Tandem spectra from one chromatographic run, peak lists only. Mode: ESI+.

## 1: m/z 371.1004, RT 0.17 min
90.874|15 90.878|18 90.893|20 90.898|11 90.909|10 90.926|16 90.943|10 90.971|12 90.977|9 90.983|9 126.919|15 126.927|12 126.942|9 126.983|10 127.031|14 127.074|11 143.024|12 173.059|16 189.778|19 189.854|11 189.930|9 200.792|20 262.834|14 341.707|10 341.755|11 343.296|14 353.181|26 355.069|100

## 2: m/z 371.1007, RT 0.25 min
90.865|10 90.870|13 90.896|22 90.909|17 90.943|15 90.961|10 90.965|13 90.988|16 91.014|12 126.943|16 126.952|12 126.984|11 127.005|14 127.040|11 127.056|16 127.097|16 143.031|14 189.782|10 189.813|17 189.865|10 189.888|15 189.964|10 199.899|11 200.791|19 262.834|15 343.288|14 348.909|11 355.069|100

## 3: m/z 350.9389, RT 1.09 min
90.897|10 90.899|9 90.905|11 90.910|8 90.924|10 90.933|14 90.948|11 90.961|9 90.984|8 90.998|9 91.004|9 91.023|9 126.989|11 127.046|8 143.040|8 158.912|51 189.782|9 189.801|8 189.880|10 189.961|9 191.776|11 200.786|13 230.990|27 252.972|100 262.827|10 307.041|10 307.690|11 343.284|8

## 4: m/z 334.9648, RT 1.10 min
90.881|7 90.886|6 90.908|11 90.924|6 90.937|7 90.942|10 90.952|10 90.964|7 90.972|7 90.981|6 126.963|8 127.004|9 127.033|8 127.105|6 189.805|8 189.817|8 190.919|8 190.939|7 190.994|41 191.064|10 191.102|6 191.773|9 199.895|7 200.786|9 215.016|35 236.998|100 262.837|8 307.688|6

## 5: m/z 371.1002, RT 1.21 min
90.880|9 90.899|18 90.910|8 90.924|16 90.930|20 90.944|12 90.957|9 90.981|14 90.990|8 91.006|10 91.019|8 126.944|8 126.965|9 126.988|11 127.018|7 127.028|8 127.038|9 189.798|12 189.875|12 189.950|8 191.771|8 199.891|9 200.786|14 262.832|13 341.670|8 343.288|15 353.246|11 355.069|100

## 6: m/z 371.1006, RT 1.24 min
90.885|8 90.902|13 90.910|9 90.927|12 90.934|18 90.950|11 90.962|7 90.985|12 91.000|8 91.025|8 91.049|7 126.961|12 126.972|7 126.992|12 127.033|10 127.044|10 143.036|9 156.983|7 189.808|9 189.883|9 191.772|14 199.889|7 200.787|14 262.839|12 307.686|8 341.756|10 343.298|12 355.069|100

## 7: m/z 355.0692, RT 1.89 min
90.895|10 90.901|16 90.910|11 90.924|14 90.931|16 90.952|14 90.982|11 91.008|13 91.034|11 91.059|8 126.948|8 126.960|9 126.971|10 126.989|12 127.029|13 127.084|10 143.029|11 189.800|14 189.873|11 189.899|8 200.789|14 262.827|11 266.998|29 268.978|16 285.009|100 341.689|8 341.753|9 343.280|12

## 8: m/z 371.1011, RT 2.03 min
90.891|8 90.897|11 90.903|16 90.917|13 90.928|11 90.946|12 90.955|9 90.972|9 90.979|8 91.004|9 91.029|8 91.055|7 126.952|9 126.966|8 126.983|9 127.009|7 127.024|9 143.033|9 189.789|10 189.837|7 189.911|7 199.890|9 200.784|11 262.825|9 307.677|9 341.707|8 343.280|10 355.069|100

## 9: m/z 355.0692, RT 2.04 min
90.881|8 90.887|10 90.907|15 90.914|15 90.926|22 90.953|8 90.964|13 90.976|9 91.001|10 91.010|9 91.036|9 91.061|8 126.965|9 126.990|9 127.029|10 127.051|9 127.078|9 143.023|11 189.847|16 189.923|10 199.892|9 200.786|16 262.828|11 266.999|32 268.977|15 285.009|100 343.283|9 348.920|8

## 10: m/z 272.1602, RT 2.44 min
70.921|4 90.887|4 90.896|4 90.902|8 90.911|8 90.924|6 90.931|8 90.953|7 90.964|4 90.983|6 91.009|6 91.034|4 126.950|5 126.966|4 126.989|7 127.033|4 127.041|6 127.085|5 127.127|4 143.027|4 143.047|4 189.799|4 189.878|4 189.903|5 189.936|4 200.788|8 227.102|100 262.824|4

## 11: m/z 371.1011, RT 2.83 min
90.873|9 90.879|8 90.890|7 90.900|16 90.905|11 90.914|7 90.919|9 90.926|6 90.935|7 90.950|10 90.994|11 91.019|10 126.950|7 126.959|10 126.981|7 127.006|7 127.044|7 127.062|6 127.103|6 143.029|10 189.792|7 189.806|9 189.826|6 189.881|8 200.787|11 307.673|9 343.292|8 355.069|100

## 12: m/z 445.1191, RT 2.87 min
126.953|6 126.963|12 126.985|7 127.003|12 127.034|7 127.056|5 127.066|11 127.099|8 127.108|6 143.033|10 156.979|9 168.208|5 189.769|7 189.812|11 189.832|6 189.844|7 189.885|13 189.907|6 189.962|7 190.235|5 199.889|6 200.787|16 262.824|12 307.679|9 343.279|10 348.924|6 359.026|8 429.088|100

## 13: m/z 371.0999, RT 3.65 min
90.916|13 90.925|12 90.939|24 90.955|9 90.961|11 90.970|13 90.974|13 91.013|10 91.022|8 91.038|8 91.053|9 127.005|11 127.013|10 127.050|9 127.097|9 143.040|14 189.788|8 189.870|14 189.947|10 190.022|8 191.776|14 199.889|8 200.787|13 262.828|11 307.692|10 343.289|14 348.920|8 355.069|100

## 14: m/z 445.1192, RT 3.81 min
126.957|7 126.965|11 126.978|7 127.004|12 127.040|6 127.056|15 127.100|11 127.172|6 143.035|12 156.981|7 189.781|7 189.805|13 189.827|13 189.884|12 189.903|10 189.960|6 189.980|6 191.771|12 199.888|10 200.788|15 262.836|12 280.786|7 307.683|11 313.809|6 341.015|13 341.652|36 343.290|12 429.088|100

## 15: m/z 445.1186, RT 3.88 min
126.980|8 126.992|6 127.003|8 127.021|14 127.062|10 127.072|8 127.107|7 127.117|8 127.159|6 143.036|11 156.983|8 189.781|10 189.809|13 189.846|11 189.870|7 189.890|11 189.921|10 189.949|10 191.771|12 200.786|15 262.813|10 307.684|7 313.729|6 341.701|8 343.263|9 348.921|6 359.029|8 429.088|100

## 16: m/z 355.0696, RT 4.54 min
90.910|16 90.920|20 90.937|12 90.947|17 90.951|15 90.966|21 90.976|11 90.992|17 91.012|13 91.037|14 91.063|11 126.980|13 127.020|18 127.052|15 127.068|12 143.025|14 156.971|12 163.039|12 189.795|17 189.832|16 189.937|13 200.784|18 262.826|20 266.999|36 268.978|17 285.009|100 341.662|53 343.283|14

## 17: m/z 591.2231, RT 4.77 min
168.204|4 189.773|5 189.813|5 189.845|6 189.893|5 189.920|5 189.967|5 189.995|3 191.773|8 199.885|5 200.783|7 235.191|3 262.820|6 280.169|3 307.689|5 310.042|5 313.734|3 313.799|3 313.926|2 340.049|9 341.734|4 343.275|6 348.918|5 353.215|4 412.035|100 467.236|17 474.920|6 572.144|14

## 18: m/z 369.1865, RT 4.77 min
90.895|15 90.909|14 90.919|28 90.933|17 90.938|14 90.944|16 90.964|15 90.972|12 90.997|14 91.021|12 91.035|15 126.977|14 127.007|14 127.072|12 143.039|18 156.984|11 189.773|13 189.788|12 189.835|20 189.911|13 189.986|14 191.775|20 200.785|23 262.827|17 307.691|13 325.063|100 341.681|12 343.286|19

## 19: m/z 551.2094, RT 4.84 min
143.038|7 156.985|6 189.773|6 189.811|4 189.832|5 189.864|11 189.940|8 190.018|5 191.774|7 200.783|11 262.821|9 287.100|100 307.691|7 311.122|5 328.149|13 329.136|5 341.656|27 343.278|9 348.905|5 379.154|6 415.149|5 446.192|14 467.236|22 474.891|8 489.201|7 507.207|18 533.188|16 534.173|6

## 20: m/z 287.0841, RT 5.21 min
70.921|3 90.932|4 90.937|3 90.948|4 90.955|3 90.958|3 91.001|3 91.009|3 91.013|4 91.030|3 91.042|3 91.070|2 127.015|3 127.088|3 127.139|3 130.065|12 158.059|11 177.067|100 189.800|2 189.812|3 189.832|3 189.859|2 189.880|4 189.934|4 190.025|2 200.784|4 259.107|3 262.820|4

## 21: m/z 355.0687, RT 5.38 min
90.936|23 90.952|12 90.962|22 90.967|12 90.982|14 90.991|13 91.007|12 91.053|12 127.002|14 127.042|16 127.074|13 127.091|11 143.024|17 173.058|22 189.782|12 189.813|13 189.828|11 189.867|13 189.900|14 189.947|16 199.888|11 200.785|19 262.828|14 266.999|27 285.009|100 341.652|52 343.284|15 353.176|28

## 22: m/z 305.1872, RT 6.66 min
70.921|12 90.913|9 90.920|18 90.930|9 90.945|10 90.951|17 90.977|10 91.001|14 91.017|9 91.026|9 126.974|10 127.016|15 127.068|12 127.123|9 143.043|12 166.086|44 180.101|100 189.780|14 189.804|8 189.839|12 189.916|11 191.780|15 199.886|12 200.780|16 245.163|12 262.811|10 262.827|11 287.141|9

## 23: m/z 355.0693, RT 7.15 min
90.938|23 90.947|17 90.972|23 90.979|18 90.988|15 90.999|20 91.024|18 91.045|16 91.071|14 91.095|12 127.046|16 127.057|13 127.100|18 156.991|13 189.773|24 189.829|13 189.847|14 189.868|16 189.889|15 189.965|16 191.782|18 200.784|24 262.826|19 266.998|26 285.009|100 307.701|14 341.662|55 343.281|17

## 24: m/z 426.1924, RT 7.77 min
126.990|8 127.029|12 127.062|11 127.073|9 143.031|12 165.091|24 189.808|8 189.826|8 189.849|9 189.924|8 189.950|9 190.003|7 199.888|8 200.783|12 208.064|22 250.111|10 262.109|8 262.819|9 273.185|8 283.168|16 301.179|100 307.675|10 313.676|7 313.728|9 341.668|38 343.273|13 348.915|8 408.183|40

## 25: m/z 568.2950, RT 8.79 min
156.969|7 168.206|5 173.063|7 189.777|17 189.817|14 189.847|11 189.899|11 189.924|6 189.974|9 191.772|4 191.863|5 200.785|18 262.826|15 290.256|5 307.667|8 313.798|12 328.338|5 341.745|9 343.281|16 347.169|100 353.180|7 435.096|6 446.113|6 460.013|6 461.519|7 467.240|35 474.927|13 551.266|21

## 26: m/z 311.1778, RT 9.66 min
90.924|4 90.930|7 90.936|4 90.943|5 90.963|8 90.969|6 90.990|6 91.012|8 91.037|5 91.087|4 126.987|5 126.997|4 127.036|4 127.044|4 127.087|6 127.131|4 189.804|4 189.829|5 189.850|5 189.873|6 189.931|5 189.948|5 189.970|4 200.781|6 237.112|41 255.122|36 262.823|7 293.174|100

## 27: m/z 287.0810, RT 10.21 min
70.921|8 76.924|9 90.908|9 90.917|12 90.924|15 90.931|11 90.945|18 90.953|15 90.973|17 91.004|9 91.030|14 91.055|13 126.980|10 126.990|9 127.020|12 127.060|13 143.041|11 177.067|100 189.777|12 189.805|10 189.844|12 189.868|9 189.886|9 189.918|9 191.778|14 199.895|9 200.782|20 262.814|12

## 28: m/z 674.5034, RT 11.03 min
189.805|6 189.843|5 189.888|7 189.911|3 189.943|4 189.976|3 189.992|7 190.022|4 190.067|5 191.768|6 199.891|5 200.782|7 262.825|6 265.162|4 287.259|6 307.681|6 341.689|20 343.279|8 348.924|6 353.211|7 467.239|16 467.380|4 474.924|6 503.301|8 572.137|14 613.451|4 657.477|100 672.822|12

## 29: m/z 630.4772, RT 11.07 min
189.805|3 189.881|8 189.911|5 189.935|4 189.984|3 190.026|5 190.100|5 190.179|3 199.895|4 200.784|6 243.231|3 262.808|7 265.164|4 287.259|7 307.678|5 314.049|3 341.673|3 341.725|18 341.779|4 343.258|6 348.935|4 459.278|6 467.214|13 474.942|5 569.428|6 572.123|12 613.452|100 615.497|3

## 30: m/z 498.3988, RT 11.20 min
127.081|7 127.092|12 127.134|11 127.141|12 173.063|8 189.841|13 189.888|7 189.906|10 189.921|13 189.960|11 189.980|8 189.994|8 190.031|8 190.104|8 199.893|7 200.782|15 262.816|12 313.930|8 314.026|8 341.722|32 341.779|9 343.273|10 353.186|14 467.227|28 474.928|8 480.723|19 480.820|7 481.373|100

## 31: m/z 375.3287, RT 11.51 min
90.926|10 90.939|13 90.949|18 90.965|13 90.970|11 90.976|14 90.996|18 91.020|11 91.041|15 91.066|11 127.020|11 127.061|15 127.093|16 127.169|11 143.031|12 189.777|17 189.812|9 189.855|13 189.895|15 189.974|11 190.001|10 200.785|17 211.205|17 262.827|14 307.674|12 313.236|100 341.734|40 343.282|12

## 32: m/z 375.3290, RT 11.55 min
90.955|14 90.964|12 90.980|17 90.986|20 91.002|11 91.014|14 91.037|13 91.060|10 91.076|9 127.027|9 127.044|9 127.066|16 143.025|11 189.780|11 189.805|13 189.830|10 189.877|8 189.915|13 189.983|12 189.995|11 190.043|9 199.894|9 200.784|16 211.206|23 262.823|15 313.236|100 341.731|39 343.279|12

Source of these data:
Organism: Homo sapiens
Instrument: LTQ Orbitrap
Material: urine
Method: positive ionization, DDA, LTQ Orbitrap
Time: 240 min
Treatment: blueberry (Vaccinium corymbosum) supplement
Project: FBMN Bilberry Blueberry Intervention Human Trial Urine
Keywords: Metabolomics, Clinical trial, Human Urine, High Resolution LC-MS
